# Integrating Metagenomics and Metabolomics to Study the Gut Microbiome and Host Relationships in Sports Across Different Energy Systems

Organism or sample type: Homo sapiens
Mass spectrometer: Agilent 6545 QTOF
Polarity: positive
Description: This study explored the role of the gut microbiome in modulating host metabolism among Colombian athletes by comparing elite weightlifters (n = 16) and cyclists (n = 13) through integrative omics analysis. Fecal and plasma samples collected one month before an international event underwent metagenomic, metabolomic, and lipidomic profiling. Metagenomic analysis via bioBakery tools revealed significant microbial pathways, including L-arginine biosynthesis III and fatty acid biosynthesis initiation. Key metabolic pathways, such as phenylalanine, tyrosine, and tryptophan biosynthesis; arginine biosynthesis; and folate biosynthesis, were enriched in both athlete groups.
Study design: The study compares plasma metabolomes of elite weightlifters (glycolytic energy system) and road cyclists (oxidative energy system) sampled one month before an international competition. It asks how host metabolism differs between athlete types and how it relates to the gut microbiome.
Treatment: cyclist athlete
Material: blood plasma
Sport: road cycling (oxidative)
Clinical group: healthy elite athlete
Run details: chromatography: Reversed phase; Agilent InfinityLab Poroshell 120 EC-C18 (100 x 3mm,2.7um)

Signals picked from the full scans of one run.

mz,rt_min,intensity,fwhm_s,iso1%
327.158,12.14,1.5e3,4,-
392.314,12.18,1.5e3,4,-
55.935,12.18,1.3e3,20,-
299.162,12.19,6.3e3,5,-
421.233,12.19,5.4e3,5,-
163.076,12.19,5.2e3,11,-
365.136,12.19,2.7e3,9,-
398.363,12.19,1.7e3,4,-
199.074,12.19,1.4e3,7,-
105.033,12.21,3.5e3,13,-
292.228,12.23,1.3e3,5,-
594.354,12.24,3.5e3,4,-
394.330,12.24,1.5e3,6,-
235.206,12.24,1.3e3,15,-
532.338,12.26,4.1e3,12,-
511.402,12.26,2.0e3,7,-
416.372,12.26,1.9e3,8,41
452.374,12.29,3.1e3,5,-
568.429,12.29,2.2e3,36,-
539.246,12.29,1.5e3,9,-
358.369,12.31,3.8e3,5,20
414.359,12.31,2.4e3,4,-
458.348,12.31,1.7e3,7,-
121.040,12.31,1.3e3,14,-
309.326,12.33,7.0e3,5,21
385.379,12.33,2.8e3,5,-
219.175,12.33,1.4e3,8,-
117.935,12.34,2.1e3,22,-
566.401,12.34,1.3e3,9,61
468.310,12.36,4.8e3,5,-
369.385,12.36,4.3e3,7,-
323.165,12.36,2.1e3,4,-
440.410,12.36,2.1e3,5,-
101.060,12.38,8.5e3,5,-
281.173,12.38,7.4e3,4,-
544.388,12.38,3.3e3,5,58
83.049,12.38,2.6e3,5,-
129.055,12.38,2.3e3,7,-
118.967,12.38,1.6e3,30,-
338.361,12.38,1.4e3,10,-
464.314,12.39,6.9e3,5,17
111.044,12.39,6.1e3,5,-
185.117,12.39,1.6e3,8,-
883.501,12.39,1.3e3,25,-
530.359,12.42,3.5e3,5,30
632.263,12.42,3.1e3,4,31
522.876,12.42,2.4e3,7,-
491.849,12.42,2.1e3,4,-
552.326,12.42,1.8e3,4,-
513.862,12.42,1.3e3,4,55
612.279,12.42,1.3e3,5,-
184.073,12.44,9.1e3,6,-
104.107,12.44,8.0e3,6,-
500.362,12.44,5.6e3,5,52
492.348,12.44,3.5e3,4,-
609.275,12.44,2.2e3,4,-
271.264,12.44,2.2e3,8,-
648.305,12.44,1.7e3,4,-
599.244,12.44,1.7e3,4,-
657.203,12.44,1.5e3,4,-
222.112,12.44,1.5e3,12,-
223.064,12.46,7.1e3,4,-
570.353,12.46,4.4e3,5,-
259.112,12.46,3.4e3,5,-
786.654,12.46,3.1e3,12,-
297.082,12.46,2.3e3,4,-
506.361,12.47,8.0e3,5,31
478.346,12.47,5.1e3,7,43
469.835,12.47,3.8e3,5,51
105.034,12.47,2.6e3,19,-
447.823,12.51,5.0e3,4,63
456.336,12.51,3.5e3,6,64
894.636,12.51,1.6e3,9,74
135.044,12.52,5.9e3,34,-
273.185,12.52,2.7e3,4,-
548.338,12.52,2.3e3,8,-
425.808,12.52,2.1e3,10,62
434.325,12.52,1.6e3,4,-
465.172,12.52,1.5e3,19,-
804.594,12.52,1.4e3,4,-
850.610,12.54,4.6e3,5,49
207.032,12.54,3.2e3,6,-
161.096,12.54,2.9e3,5,-
225.043,12.56,5.8e3,7,-
149.046,12.56,5.6e3,5,-
281.051,12.56,5.5e3,7,-
355.070,12.56,5.0e3,4,27
371.102,12.56,4.9e3,4,35
324.364,12.56,4.3e3,6,-
297.083,12.56,4.2e3,4,-
279.232,12.56,2.8e3,6,-
411.094,12.56,2.3e3,4,-
282.051,12.56,2.1e3,5,-
114.092,12.56,1.3e3,29,-
421.224,12.57,3.8e3,5,33
459.179,12.57,3.5e3,6,-
443.206,12.57,3.3e3,6,-
341.266,12.57,2.4e3,6,-
884.500,12.57,1.7e3,17,-
165.055,12.61,1.4e3,29,-
93.033,12.62,8.0e3,5,-
121.040,12.62,7.8e3,5,-
139.002,12.62,6.5e3,5,-
360.363,12.62,6.4e3,5,-
590.383,12.62,6.0e3,4,-
319.285,12.62,3.6e3,10,-
68.998,12.62,3.4e3,4,-
399.179,12.62,3.2e3,7,-
150.039,12.62,2.3e3,6,-
157.013,12.62,2.0e3,4,-
57.070,12.62,1.8e3,13,-
705.589,12.64,8.7e3,5,53
729.592,12.64,8.6e3,4,56
811.668,12.64,8.6e3,4,61
744.590,12.64,8.1e3,5,58
742.576,12.64,8.0e3,5,56
787.662,12.64,7.5e3,8,39
813.682,12.64,7.3e3,4,51
508.377,12.64,6.4e3,5,-
772.587,12.64,6.0e3,4,40
757.621,12.64,5.8e3,4,-
191.143,12.64,5.3e3,5,-
792.591,12.64,5.2e3,5,-
598.387,12.64,5.0e3,4,-
306.091,12.64,4.9e3,5,25
689.559,12.64,4.5e3,4,51
496.374,12.64,4.2e3,6,-
834.600,12.64,4.2e3,6,62
731.605,12.64,4.0e3,4,-
687.545,12.64,3.9e3,4,32
746.570,12.64,3.8e3,4,45
732.609,12.64,3.6e3,6,-
719.569,12.64,3.3e3,8,-
291.068,12.64,3.1e3,5,-
706.540,12.64,3.0e3,6,-
520.340,12.64,2.9e3,6,-
772.625,12.64,2.9e3,9,-
820.584,12.64,2.7e3,5,59
836.616,12.64,2.7e3,6,-
385.307,12.64,2.6e3,4,-
774.601,12.64,2.6e3,8,51
730.540,12.64,2.3e3,5,57
818.608,12.64,2.3e3,6,50
838.633,12.64,2.1e3,5,-
790.614,12.64,2.1e3,11,-
787.727,12.64,2.1e3,4,-
799.669,12.64,2.0e3,6,-
715.577,12.64,1.9e3,5,64
88.932,12.64,1.9e3,27,-
701.561,12.64,1.8e3,5,62
807.632,12.64,1.5e3,6,-
221.153,12.64,1.5e3,5,-
798.601,12.64,1.4e3,4,-
522.396,12.64,1.3e3,8,-
725.560,12.64,1.3e3,11,-
790.575,12.66,4.5e3,6,63
506.361,12.66,3.1e3,6,-
772.615,12.66,2.9e3,7,-
796.584,12.66,2.2e3,20,62
209.154,12.66,1.8e3,13,-
568.388,12.66,1.8e3,6,-
315.196,12.66,1.7e3,9,-
346.009,12.66,1.5e3,27,-
395.277,12.67,3.3e3,4,-
301.217,12.67,3.2e3,4,-
355.285,12.67,3.0e3,4,-
702.504,12.67,1.3e3,4,-
540.427,12.69,2.7e3,5,-
613.454,12.69,1.8e3,5,-
158.154,12.69,1.7e3,27,-
585.375,12.69,1.6e3,46,-
372.348,12.69,1.4e3,7,-
546.375,12.71,2.2e3,8,62
658.475,12.71,1.5e3,4,-
194.118,12.72,3.7e3,67,-
98.972,12.72,1.3e3,26,-
569.430,12.74,2.2e3,11,-
614.449,12.74,1.9e3,8,38
525.372,12.74,1.7e3,8,-
140.068,12.74,1.5e3,9,-
479.333,12.74,1.3e3,53,-
524.366,12.75,4.7e3,7,49
102.955,12.75,1.3e3,23,-
406.330,12.75,1.3e3,41,-
502.348,12.77,3.4e3,10,85
525.399,12.77,3.3e3,5,34
105.070,12.77,1.9e3,21,-
860.501,12.77,1.5e3,47,-
493.835,12.79,1.6e3,10,73
385.292,12.80,7.1e3,9,28
481.373,12.80,5.1e3,5,-
487.232,12.80,4.9e3,8,-
465.250,12.80,4.8e3,5,21
480.336,12.80,4.3e3,9,54
471.822,12.80,3.2e3,6,45
380.338,12.80,2.2e3,6,-
942.637,12.80,1.8e3,7,-
141.113,12.80,1.5e3,10,-
283.224,12.80,1.5e3,4,-
255.138,12.80,1.4e3,4,-
